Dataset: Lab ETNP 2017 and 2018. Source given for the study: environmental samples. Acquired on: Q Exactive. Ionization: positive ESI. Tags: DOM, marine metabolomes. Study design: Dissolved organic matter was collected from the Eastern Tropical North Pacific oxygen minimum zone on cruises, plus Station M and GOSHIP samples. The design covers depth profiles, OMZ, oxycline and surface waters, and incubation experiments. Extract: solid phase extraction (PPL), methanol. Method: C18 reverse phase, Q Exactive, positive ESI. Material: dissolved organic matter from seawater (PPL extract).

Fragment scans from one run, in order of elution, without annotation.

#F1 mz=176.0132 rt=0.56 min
strong (>30%): 106.9918 125.0024
medium (5-30%): 97.0075 158.0027 176.0132
weak (<5%): 78.9971 130.0078 148.0182 166.0289

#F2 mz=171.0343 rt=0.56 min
strong (>30%): 97.0076 120.0233 130.0076 130.0165 148.0178
medium (5-30%): 78.9972 88.9526 102.0218 106.9631 107.0007 120.0322 124.9736 138.0428 148.0275 166.0374
weak (<5%): 84.0113 88.9901 100.1120 102.0130 108.9611 112.0061 115.9816 125.0021 125.0111 128.0192 129.0205 142.1463 146.0296

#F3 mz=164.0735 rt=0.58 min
strong (>30%): 100.0242 118.0347
medium (5-30%): 82.0138
weak (<5%): 123.0401 141.0507 146.0630

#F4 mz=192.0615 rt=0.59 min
strong (>30%): 128.0191
medium (5-30%): 100.0243 105.0032 110.0086 118.0348 146.0297
weak (<5%): 82.0139 86.9926 123.0138 151.0351

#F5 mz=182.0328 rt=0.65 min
strong (>30%): 117.9904 136.0010
medium (5-30%): 99.9798 141.0064 159.0170
weak (<5%): 82.9450 88.0393 123.0439 136.0757 140.0707 146.0600 164.0699

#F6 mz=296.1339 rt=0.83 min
strong (>30%): 116.0704 260.1128 278.1233 296.1320
medium (5-30%): 85.0285 87.0443 88.0757 95.0493 97.0284 98.0600 99.0439 102.0548 115.0392 126.0549 127.0390 130.0868 136.0756 139.0390 140.0703 155.0332 164.0707 176.0918 200.0918 210.0766 228.0865 242.1017 246.0957 264.1081

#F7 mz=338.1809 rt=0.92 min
strong (>30%): 88.0757 112.0756 118.0862 160.0969 174.1124 338.1830
medium (5-30%): 83.0493 84.0443 85.0285 98.0600 101.0597 111.0440 113.0596 114.0914 121.0282 126.0548 129.0543 130.0861 132.1020 139.0393 142.0863 144.1019 156.1020 181.0492 288.1442 302.1230 306.1550 320.1703

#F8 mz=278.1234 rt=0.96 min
strong (>30%): 102.0549 242.1015 246.1333 260.1124
medium (5-30%): 84.0443 85.0285 95.0491 98.0603 99.0442 110.0600 116.0706 121.0284 125.0597 126.0550 138.0550 140.0704 153.0546 164.0704 165.0909 168.0653 182.0810 193.0863 200.0917 210.0758 211.0968 228.0873 228.1228 246.0969

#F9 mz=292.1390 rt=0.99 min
strong (>30%): 116.0706 274.1281 292.1373
medium (5-30%): 87.0442 88.0757 98.0600 126.0549 130.0863 139.0389 164.0704 200.0918 224.0918 242.1027 256.1172 260.1128
weak (<5%): 84.0446 95.0493 99.0440 111.0440 112.0760 131.0703 136.0757 154.0855 156.0658 172.0967 190.1078 196.0969 210.1126

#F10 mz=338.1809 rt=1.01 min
strong (>30%): 130.0863 160.0968 174.1126 306.1547 320.1699 338.1832
medium (5-30%): 83.0493 84.0445 85.0285 86.0600 87.0440 88.0756 98.0600 99.0442 100.0756 110.0602 111.0441 112.0758 116.0706 118.0863 124.0757 128.0706 142.0866 144.1019 146.0813 288.1443 302.1594 320.1293

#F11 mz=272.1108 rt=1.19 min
strong (>30%): 272.1067
medium (5-30%): 90.0547 110.0602 154.0861 213.1238 225.1593 231.0833 240.0856 254.1021 254.1398
weak (<5%): 98.0602 98.0965 112.0754 114.0552 133.1019 134.0601 153.0555 153.0666 170.0800 208.0582 212.1278 249.0302 260.9271

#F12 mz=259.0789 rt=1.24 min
strong (>30%): 259.0786
weak (<5%): 83.0495 84.0446 86.0602 95.0493 96.0808 99.0441 105.0699 109.0647 110.0601 111.0442 114.0550 121.0645 121.1013 125.0602 126.0550 128.0708 151.0761 155.0689 157.1003 159.1164 167.0710 170.0810 199.1111 213.1270 215.1188 227.0532 241.1196

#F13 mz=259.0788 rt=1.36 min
strong (>30%): 259.0793
weak (<5%): 79.0549 83.0493 86.0602 91.0545 95.0489 101.0592 107.0854 110.0603 111.0439 114.0549 114.0917 125.0605 126.0551 128.0707 134.9658 138.0917 140.0709 148.0619 148.9914 152.0707 153.0553 165.0555 199.1091 241.0960 241.1195

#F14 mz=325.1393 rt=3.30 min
strong (>30%): 307.1282 325.1415
medium (5-30%): 119.0854 124.0759 145.1011 157.1012 161.0959 171.1170 173.0960 185.1325 199.1116 201.0902 213.1273 215.1065 217.1218 241.1228 243.1009 259.1331 261.1149 262.1082 265.1176 279.1311 280.1188 289.1127 290.1030 293.1139 307.1661 308.1134

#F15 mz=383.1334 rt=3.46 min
strong (>30%): 173.0959 185.0966 213.0912 217.0853 231.1013 245.1162 257.1173 259.0970 273.1128 301.1075 305.1081 319.1206 333.1051 337.1331 347.1154 351.1174 365.1296 365.1709 366.1146
medium (5-30%): 157.1012 189.0909 199.1114 201.0908 203.1062 215.1058 227.1067 245.0795 323.1226

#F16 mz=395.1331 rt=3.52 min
strong (>30%): 317.1075 331.1198 349.1339 359.1114 363.1176 377.1309 377.1711
medium (5-30%): 185.0962 201.0914 213.0917 215.1061 225.0925 227.1062 229.0858 239.1062 243.1018 257.1156 267.1024 271.0977 285.1133 289.1110 299.0948 303.1269 313.1076 335.1210 345.1059 363.1562 378.1619

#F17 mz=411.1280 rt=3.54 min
strong (>30%): 347.1137 365.1283 375.1040 375.1530 379.1530 393.1237 393.1639 411.1319
medium (5-30%): 185.0963 213.0907 215.1063 227.1065 241.0859 241.1233 243.1001 255.1010 257.1169 259.0958 273.1115 287.0923 301.1084 319.1218 329.1016 329.1392 333.0985 361.0949 379.1044 394.1546

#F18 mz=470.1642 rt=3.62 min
strong (>30%): 241.0864 243.1021 255.1017 257.1182 297.1118 299.1282 301.1071 327.1235 329.1030 343.1167 357.0975 371.1119 371.1505 375.1070 389.1221 392.0953 393.1218 399.1447 406.1522 407.1346 417.1085 417.1562 420.1289 435.1245 435.1748 452.1559 453.1365
medium (5-30%): 328.1193

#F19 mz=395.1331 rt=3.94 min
strong (>30%): 331.1193 377.1276 377.1685 395.1361
medium (5-30%): 157.1011 173.0962 199.1120 201.0912 215.1067 225.0915 227.1063 239.1067 241.1222 243.1014 267.1018 271.0970 271.1307 285.1128 289.1092 303.1249 313.1077 317.1072 335.1191 349.1326 359.1093 359.1548 363.1161 363.1548

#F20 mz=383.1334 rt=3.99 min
strong (>30%): 157.1011 173.0960 187.1117 189.0909 213.0912 215.1067 229.1223 231.1008 241.0857 245.1165 259.0967 273.1126 277.1084 287.0920 291.1249 301.1071 305.1042 319.1188 323.1178 333.1026 337.1307 347.1139 351.1158 365.1273 365.1671 366.1159 366.1615 383.1360

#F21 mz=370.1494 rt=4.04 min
strong (>30%): 261.1120 289.1071 292.1189 306.1361 307.1178 317.1020 317.1385 320.1146 324.1447 334.1311 335.1128 335.1498 338.1247 352.1401 353.1241 353.1606 370.1526
medium (5-30%): 159.0803 201.0909 203.1071 215.1067 243.1021 271.1327 274.1089 275.0919 278.1044 289.1431 310.1288

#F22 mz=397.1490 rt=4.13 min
strong (>30%): 159.0806 185.0963 189.0909 201.0910 203.1062 213.0914 217.0853 227.1066 231.1016 245.0797 245.1168 255.1019 259.0961 273.1126 287.1280 291.1247 301.1082 315.1230 319.1207 333.1346 343.1179 347.1182 351.1458 361.1298 365.1324 379.1432 380.1330 397.1543

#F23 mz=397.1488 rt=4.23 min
strong (>30%): 185.0963 201.0910 203.1066 213.0911 215.1064 217.0859 227.1069 231.1009 241.1221 245.1165 255.1019 259.0951 269.1173 273.1125 287.1283 291.1319 301.1083 315.1232 319.1205 333.1344 337.1337 347.1170 351.1487 361.1301 365.1319 379.1433 380.1317 397.1539

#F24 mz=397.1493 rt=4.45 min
strong (>30%): 173.0959 185.0961 199.1117 203.1061 213.0908 215.1065 217.0862 227.1068 231.1013 245.0811 245.1166 255.1013 257.1169 259.0957 273.1124 287.1280 291.1297 301.1075 315.1232 319.1199 333.1365 347.1162 351.1499 361.1288 365.1305 379.1400 380.1328 397.1543

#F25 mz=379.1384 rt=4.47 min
strong (>30%): 315.1236 361.1324 361.1719 379.1424
medium (5-30%): 173.0961 185.0959 199.1119 213.0910 215.1058 227.1066 229.1210 231.1003 241.1222 255.1012 269.1175 273.1135 283.0972 287.1291 297.1124 301.1089 301.1461 315.1601 319.1230 333.1362 343.1181 343.1555 347.1212 347.1605

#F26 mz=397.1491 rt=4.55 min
strong (>30%): 157.1011 173.0961 185.0960 199.1118 201.0910 203.1068 213.0915 215.1068 217.0860 227.1067 229.1222 231.1012 245.1171 255.1015 259.0955 273.1126 287.1281 291.1241 301.1077 315.1230 319.1196 333.1340 347.1158 351.1457 361.1290 365.1316 379.1404 397.1523

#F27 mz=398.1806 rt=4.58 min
strong (>30%): 299.1278 317.1387 335.1123 335.1494 345.1335 363.1064 363.1442 380.1311 381.1169 381.1559 398.1838
medium (5-30%): 215.1068 229.1224 243.1021 257.1169 271.1329 285.1124 289.1440 292.1204 303.1229 317.1016 320.1155 321.1350 334.1323 348.1080 349.1297 366.1143 380.1722

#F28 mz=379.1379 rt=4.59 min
strong (>30%): 315.1236 361.1322 379.1410
medium (5-30%): 157.1012 173.0957 199.1117 211.1121 213.0911 213.1264 215.1067 227.1068 229.1216 241.1223 255.1009 269.1178 273.1132 287.1287 297.1123 301.1096 315.1601 319.1225 333.1353 334.1653 343.1178 343.1561 347.1203 347.1603 361.1714

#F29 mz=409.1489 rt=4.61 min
strong (>30%): 211.1482 331.1208 345.1348 377.1297 391.1401 409.1523
medium (5-30%): 171.1170 183.1168 201.0908 211.1123 229.1220 239.1075 241.1222 243.1017 255.1381 257.1166 267.1020 271.0974 285.1125 299.1285 303.1241 313.1077 317.1407 327.1234 349.1332 359.1149 363.1480 373.1295

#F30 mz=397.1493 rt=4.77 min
strong (>30%): 157.1013 173.0961 189.0906 203.1066 213.0913 215.1066 217.0859 227.1066 229.1222 231.1014 245.1168 255.1014 257.1173 259.0963 273.1123 287.1280 291.1238 301.1071 315.1230 319.1190 333.1337 337.1313 347.1144 351.1452 361.1280 365.1316 379.1375 397.1517

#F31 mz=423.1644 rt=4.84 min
strong (>30%): 253.1226 285.1130 299.1284 327.1234 341.1384 345.1365 359.1543 387.1448 391.1486 405.1601 423.1689
medium (5-30%): 211.1120 215.1068 227.1068 229.0861 229.1217 257.1172 271.0969 271.1334 281.1173 299.0926 313.1437 317.1364 331.1208 359.1075 373.1316 377.1653 405.1169

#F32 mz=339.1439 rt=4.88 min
strong (>30%): 145.1011 159.0804 159.1168 171.1169 173.0961 175.1115 177.0908 187.1117 189.0908 191.1065 201.0910 215.1068 219.1011 229.1221 231.1376 233.1168 243.1012 247.0950 247.1320 257.1173 261.1129 275.1280 279.1247 293.1392 303.1229 307.1274 321.1346 322.1305

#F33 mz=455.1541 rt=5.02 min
strong (>30%): 163.0755 173.0964 201.0907 213.0921 215.1064 227.1074 239.1076 241.1230 243.1018 257.1167 271.0974 271.1300 285.1123 299.0953 299.1260 303.1230 313.1071 313.1437 331.1176 341.1024 359.1102 359.1500 373.1251 377.1202 391.1356 405.1131 419.1804 437.1370

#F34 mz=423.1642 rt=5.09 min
strong (>30%): 285.1131 299.1280 313.1440 327.1232 345.1350 359.1490 387.1427 391.1470 405.1584 423.1677
medium (5-30%): 211.1119 215.1061 227.1064 229.1218 239.1074 241.1219 243.1012 253.1224 257.1173 267.1376 271.1330 281.1171 309.1122 313.1079 317.1390 341.1393 373.1324 377.1632

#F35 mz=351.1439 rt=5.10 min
strong (>30%): 171.1167 199.1118 217.1219 227.1064 245.1162 259.1332 273.1129 287.1283 305.1392 315.1225 333.1342 351.1460
medium (5-30%): 157.1011 161.0960 173.0959 185.0961 189.0909 203.1064 213.0910 213.1272 231.1006 241.1223 243.1379 255.1016 269.1172 291.1251 319.1251 333.1732

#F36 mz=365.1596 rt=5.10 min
strong (>30%): 157.1012 171.1166 213.0910 227.1063 241.1221 245.1161 255.1377 259.1331 269.1175 273.1131 273.1488 283.1329 287.1286 301.1436 319.1553 329.1388 333.1420 347.1124 347.1511 365.1640
medium (5-30%): 173.0963 185.0961 199.1119 213.1271 215.1070 301.1078 305.1421 319.1182

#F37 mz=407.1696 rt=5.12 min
strong (>30%): 227.1065 283.1331 329.1403 343.1548 361.1284 371.1497 375.1514 389.1636 407.1739
medium (5-30%): 199.1115 213.0918 239.1072 241.1221 255.1014 255.1381 269.1173 297.1125 301.1081 301.1438 311.1279 315.1239 315.1594 325.1435 329.1023 343.1180 347.1525 361.1670 389.1224

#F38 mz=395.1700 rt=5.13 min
strong (>30%): 89.0597 133.0858 201.0907 215.1069 229.1221 239.1074 243.1013 253.1227 257.1173 271.0972 271.1330 285.1126 285.1486 289.1075 299.1281 303.1245 313.1437 317.1025 317.1394 331.1179 331.1549 345.1364 349.1284 359.1498 363.1545 377.1229 377.1618 395.1747

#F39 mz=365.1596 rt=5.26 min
strong (>30%): 157.1013 171.1168 199.1117 213.1273 227.1064 241.1226 255.1381 259.1332 269.1179 273.1132 273.1489 287.1284 301.1083 301.1437 319.1551 329.1389 333.1413 347.1502 365.1633
medium (5-30%): 173.0959 189.0909 201.0908 203.1060 213.0915 215.1067 259.0972 283.1328 347.1127

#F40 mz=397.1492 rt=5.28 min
strong (>30%): 157.1013 173.0961 185.0958 187.1113 213.0914 215.1063 217.0862 227.1069 229.1221 231.1016 241.1222 245.1173 255.1020 259.0967 273.1123 287.1280 291.1228 301.1071 305.1389 315.1228 315.1591 319.1180 333.1335 347.1132 351.1434 361.1277 379.1348 397.1464

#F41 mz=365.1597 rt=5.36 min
strong (>30%): 157.1013 171.1169 199.1118 213.1275 227.1068 241.1225 245.1168 255.1382 259.1330 269.1177 283.1330 287.1284 301.1436 305.1401 319.1548 329.1385 333.1405 347.1502 365.1627
medium (5-30%): 159.0805 173.0961 185.0964 187.1118 213.0916 215.1071 273.1130 273.1489 301.1076

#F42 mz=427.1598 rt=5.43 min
strong (>30%): 157.1013 173.0962 189.0912 201.0913 203.1063 215.1072 229.0860 229.1229 231.1013 243.1018 257.1176 261.1128 271.0969 271.1329 285.1122 289.1077 303.1230 313.1072 317.1374 331.1180 345.1335 349.1293 359.1096 363.1446 377.1200 392.1370 395.1345 409.1476

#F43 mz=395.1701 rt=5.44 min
strong (>30%): 185.0959 201.0909 211.1120 215.1071 229.0869 229.1224 243.1015 243.1383 257.1169 271.0971 271.1331 285.1128 285.1486 289.1074 289.1439 299.1282 303.1241 313.1438 317.1021 317.1396 331.1187 331.1542 345.1354 349.1654 359.1498 363.1522 377.1609 395.1734

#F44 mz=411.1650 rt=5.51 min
strong (>30%): 189.0909 199.1117 201.0910 213.0916 215.1067 227.1072 229.1222 231.1014 241.1225 245.1172 255.1022 269.1174 273.1126 287.1283 291.1232 297.1123 301.1081 301.1440 305.1390 315.1229 329.1387 333.1338 347.1492 351.1460 361.1289 365.1610 375.1443 393.1555

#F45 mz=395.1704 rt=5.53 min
strong (>30%): 173.0962 187.1116 199.1117 201.0912 211.1120 215.1069 229.1222 243.1016 243.1382 253.1226 257.1174 271.0970 271.1331 285.1125 285.1484 289.1437 299.1278 303.1232 313.1437 317.1018 317.1393 331.1541 349.1654 359.1495 363.1509 377.1213 377.1615 395.1726

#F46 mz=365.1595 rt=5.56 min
strong (>30%): 157.1013 199.1116 213.1273 227.1070 241.1226 255.1384 259.1331 273.1129 273.1489 283.1331 287.1284 301.1438 305.1396 319.1545 329.1387 347.1499 365.1624
medium (5-30%): 171.1169 173.0963 185.0960 185.1325 201.0911 213.0911 215.1066 231.1017 245.1163 269.1173 333.1388

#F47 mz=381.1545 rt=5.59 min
strong (>30%): 157.1015 171.1169 173.0960 187.1119 201.0914 211.1123 215.1067 229.1225 241.1228 243.1018 243.1381 257.1175 261.1122 271.1331 275.1283 285.1125 289.1078 289.1438 299.1281 303.1231 317.1389 321.1349 331.1183 335.1492 345.1336 349.1317 363.1444 381.1569

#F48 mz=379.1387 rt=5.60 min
strong (>30%): 315.1578 361.1262 361.1645 379.1354
medium (5-30%): 157.1013 173.0961 185.0961 199.1121 213.0911 227.1069 229.1222 241.0863 241.1222 255.1006 255.1366 259.1327 269.1161 273.1111 273.1474 283.1314 287.1267 297.1469 301.1060 301.1425 315.1215 333.1322 333.1696 343.1531

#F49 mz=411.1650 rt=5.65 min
strong (>30%): 173.0964 187.1117 199.1120 227.1073 229.1223 241.1230 245.1169 255.1017 259.0968 259.1332 269.1176 273.1128 287.1281 297.1123 301.1073 301.1436 305.1394 315.1231 329.1387 333.1341 343.1181 347.1492 361.1292 365.1609 375.1441 379.1424 393.1547 411.1703

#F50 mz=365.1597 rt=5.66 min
strong (>30%): 199.1116 213.1272 227.1070 241.1224 245.1172 255.1383 259.1332 269.1176 273.1488 287.1286 301.1440 305.1397 319.1546 329.1385 347.1499 365.1619
medium (5-30%): 157.1013 171.1168 173.0961 185.0962 189.0909 203.1066 213.0919 215.1071 231.1017 273.1130 283.1331 333.1378

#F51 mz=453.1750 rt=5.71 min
strong (>30%): 109.0648 213.0917 227.1076 231.1022 253.1234 255.1030 269.1174 273.1129 283.1331 287.1283 297.1125 297.1488 301.1068 311.1276 315.1222 325.1077 329.1389 343.1194 343.1556 357.1334 361.1281 375.1457 385.1255 389.1609 403.1374 417.1488 421.1547 435.1643
